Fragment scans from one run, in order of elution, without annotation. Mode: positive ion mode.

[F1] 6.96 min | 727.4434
above 70% of base peak:
727.443
below 10%:
661.404	133.087	661.901	724.428	89.060	177.113	662.403	725.411	291.233	684.398	247.207	407.207	184.073	155.099

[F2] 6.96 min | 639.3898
above 70% of base peak:
639.388
below 10%:
636.379	133.086	247.207	89.059	121.065	637.381	636.884	102.067	291.231	177.112	596.334

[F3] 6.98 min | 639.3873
above 70% of base peak:
639.386
below 10%:
636.381	133.086	89.060	636.875	637.377	247.207	121.064	291.230	177.111	596.328

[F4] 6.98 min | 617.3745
above 70% of base peak:
617.373
below 10%:
540.012	477.992	614.363	558.021	133.086	393.975	475.997	413.980	614.866	121.065	615.367	455.988	247.207	89.059	415.970	574.323	165.091

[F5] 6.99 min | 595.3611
above 70% of base peak:
595.360
below 10%:
592.352	592.854	133.085	121.065	593.357	177.112	89.060	247.206	552.304	291.234	165.090	124.080

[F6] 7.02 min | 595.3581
above 70% of base peak:
595.357
below 10%:
133.086	149.095	177.110	552.317	592.351	453.180	592.851	409.192	407.214	592.414	593.351	89.061	165.090	405.201	427.202	507.273	533.284

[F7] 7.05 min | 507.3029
above 70% of base peak:
507.302
below 10%:
504.294	504.798	133.084	89.059	461.262	247.207	85.105

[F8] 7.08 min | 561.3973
above 70% of base peak:
561.397
below 10%:
529.323

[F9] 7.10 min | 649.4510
above 70% of base peak:
649.450
below 10%:
646.387	646.890	647.421	647.386	177.111	337.102

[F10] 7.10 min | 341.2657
above 70% of base peak:
341.265
10-30%:
105.032
below 10%:
163.073

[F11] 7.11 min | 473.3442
above 70% of base peak:
473.344
below 10%:
472.301

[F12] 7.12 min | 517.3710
above 70% of base peak:
517.370
below 10%:
133.083

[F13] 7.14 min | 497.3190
above 70% of base peak:
497.318
below 10%:
494.813	494.305	379.155	433.199	495.304	133.085	89.062	397.177	189.040	233.068	85.101	385.172	177.114

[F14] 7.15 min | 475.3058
above 70% of base peak:
473.344
30-70%:
475.305
below 10%:
472.296

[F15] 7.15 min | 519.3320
above 70% of base peak:
519.331	517.370
below 10%:
516.325	516.820	385.176	184.070	133.085	89.058	433.193

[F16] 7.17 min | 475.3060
above 70% of base peak:
475.305	473.344
below 10%:
472.298	472.796	133.085	89.058	102.066

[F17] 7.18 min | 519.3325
above 70% of base peak:
519.332
10-30%:
517.371
below 10%:
516.822	517.318	516.322	133.086	177.109	189.044	385.186

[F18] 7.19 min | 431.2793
above 70% of base peak:
429.318
30-70%:
431.277
below 10%:
428.270	428.778	189.041	133.083	124.079	406.261	233.064	177.116	277.099	311.294

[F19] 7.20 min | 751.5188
above 70% of base peak:
751.519

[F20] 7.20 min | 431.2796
above 70% of base peak:
431.278	429.318
10-30%:
428.772
below 10%:
428.269	89.059	321.209	406.748

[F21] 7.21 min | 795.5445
above 70% of base peak:
795.545

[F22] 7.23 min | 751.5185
above 70% of base peak:
751.518

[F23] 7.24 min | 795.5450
above 70% of base peak:
795.544

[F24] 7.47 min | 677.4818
above 70% of base peak:
677.481
below 10%:
675.452	365.136

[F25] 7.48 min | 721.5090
above 70% of base peak:
721.508
below 10%:
184.073	719.468	699.472

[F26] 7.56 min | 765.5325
above 70% of base peak:
765.536
below 10%:
763.527	491.619

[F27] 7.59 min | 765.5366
above 70% of base peak:
765.535
below 10%:
184.075

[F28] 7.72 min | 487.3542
above 70% of base peak:
487.358
30-70%:
469.329
10-30%:
470.337	423.323
below 10%:
381.319	285.178	380.287	485.330	381.280

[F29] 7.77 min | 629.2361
above 70% of base peak:
629.236
30-70%:
409.127	261.109
10-30%:
507.197	410.127
below 10%:
626.001	627.432

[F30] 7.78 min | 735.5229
above 70% of base peak:
735.522	184.073
below 10%:
185.073	732.550	615.428	733.558	733.509

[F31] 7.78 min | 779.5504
above 70% of base peak:
779.552
below 10%:
184.069	776.521

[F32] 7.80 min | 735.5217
above 70% of base peak:
735.527
30-70%:
184.072
below 10%:
185.077	732.552

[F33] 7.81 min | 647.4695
above 70% of base peak:
647.471
below 10%:
337.104	644.006	645.454

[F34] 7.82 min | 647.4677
above 70% of base peak:
647.472
below 10%:
337.104	645.439	644.445	644.008	143.084

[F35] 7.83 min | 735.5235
above 70% of base peak:
735.523	184.072
below 10%:
185.074	732.554

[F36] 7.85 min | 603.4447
above 70% of base peak:
603.446
below 10%:
601.429

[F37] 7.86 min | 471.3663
above 70% of base peak:
471.365
10-30%:
453.337
below 10%:
194.939	233.152	229.155	425.349	135.002	469.344	149.134

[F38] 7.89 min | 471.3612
above 70% of base peak:
471.366
10-30%:
453.334
below 10%:
454.333	383.327	425.343	427.341

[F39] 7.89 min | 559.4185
above 70% of base peak:
559.418
below 10%:
559.278

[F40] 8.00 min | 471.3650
above 70% of base peak:
471.365
10-30%:
363.170	251.048	307.109
below 10%:
83.085	411.322

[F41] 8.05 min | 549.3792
above 70% of base peak:
549.376
below 10%:
547.356

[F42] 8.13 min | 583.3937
above 70% of base peak:
583.394
30-70%:
583.893

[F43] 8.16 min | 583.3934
above 70% of base peak:
583.393
below 10%:
558.019

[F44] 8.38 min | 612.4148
above 70% of base peak:
612.414
10-30%:
609.345
below 10%:
283.261	610.339	417.238	610.427

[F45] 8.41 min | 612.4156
above 70% of base peak:
612.416
below 10%:
609.342	610.347	347.192

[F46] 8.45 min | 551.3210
above 70% of base peak:
551.319
10-30%:
449.253	477.243
below 10%:
495.256	451.261	347.189

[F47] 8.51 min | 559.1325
above 70% of base peak:
559.132
below 10%:
559.413

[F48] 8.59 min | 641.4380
above 70% of base peak:
641.436
below 10%:
283.264	311.294

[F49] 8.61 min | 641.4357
above 70% of base peak:
641.435
below 10%:
283.264	311.290	284.826	305.156

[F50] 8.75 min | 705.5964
above 70% of base peak:
184.073
below 10%:
339.289	185.077	340.293	561.533	125.001	364.261	703.475	703.571	123.116	279.267	186.076

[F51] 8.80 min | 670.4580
above 70% of base peak:
670.458
below 10%:
311.292

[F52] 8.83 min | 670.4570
above 70% of base peak:
670.457
below 10%:
667.473	311.299

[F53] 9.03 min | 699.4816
above 70% of base peak:
699.479
30-70%:
339.290	184.072
10-30%:
364.260
below 10%:
340.294	561.524	149.131	279.268	438.296	389.247	135.116	447.290	121.101	157.102	554.381	265.254	97.100	365.263

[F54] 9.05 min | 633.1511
above 70% of base peak:
633.153
below 10%:
356.066	357.067	341.018	355.065

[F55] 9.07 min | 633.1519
above 70% of base peak:
633.151
below 10%:
357.067	355.069	223.066	358.070	268.995	224.064	285.009	287.005	299.067	356.073

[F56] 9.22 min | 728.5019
above 70% of base peak:
728.499
30-70%:
184.073
10-30%:
725.834
below 10%:
725.498	339.289	726.168	726.511	587.542	725.159	682.482	591.535	726.831	340.296	109.100	668.489	390.275	164.007	724.969

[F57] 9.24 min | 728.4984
above 70% of base peak:
728.500
10-30%:
184.073
below 10%:
725.496	725.829	339.290	726.163	726.497	726.842	682.480	340.290	120.967	667.499	164.009	185.069	337.107	725.151	390.275

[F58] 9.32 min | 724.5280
above 70% of base peak:
724.531	681.487	164.006	339.294
30-70%:
682.486	583.508	279.265	667.339	441.247	184.071	587.538
10-30%:
337.272	109.100	135.115	666.500

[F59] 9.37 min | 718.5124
above 70% of base peak:
184.073
10-30%:
496.329	525.359	577.519	409.268	380.249	496.832	467.309
below 10%:
389.249	578.522	716.160	438.286	575.543	115.072	525.856	175.134	576.544	583.912

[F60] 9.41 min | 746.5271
above 70% of base peak:
184.073
30-70%:
603.535
10-30%:
604.539
below 10%:
621.422	505.335	175.134	447.290	233.172	389.249	186.124	506.340	157.103	679.463	197.113	605.541

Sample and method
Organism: Homo sapiens
MS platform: maXis
Material: vaginal swab
Treatment: after probiotic supplement
Method: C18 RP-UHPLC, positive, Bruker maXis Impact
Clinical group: pregnant
Data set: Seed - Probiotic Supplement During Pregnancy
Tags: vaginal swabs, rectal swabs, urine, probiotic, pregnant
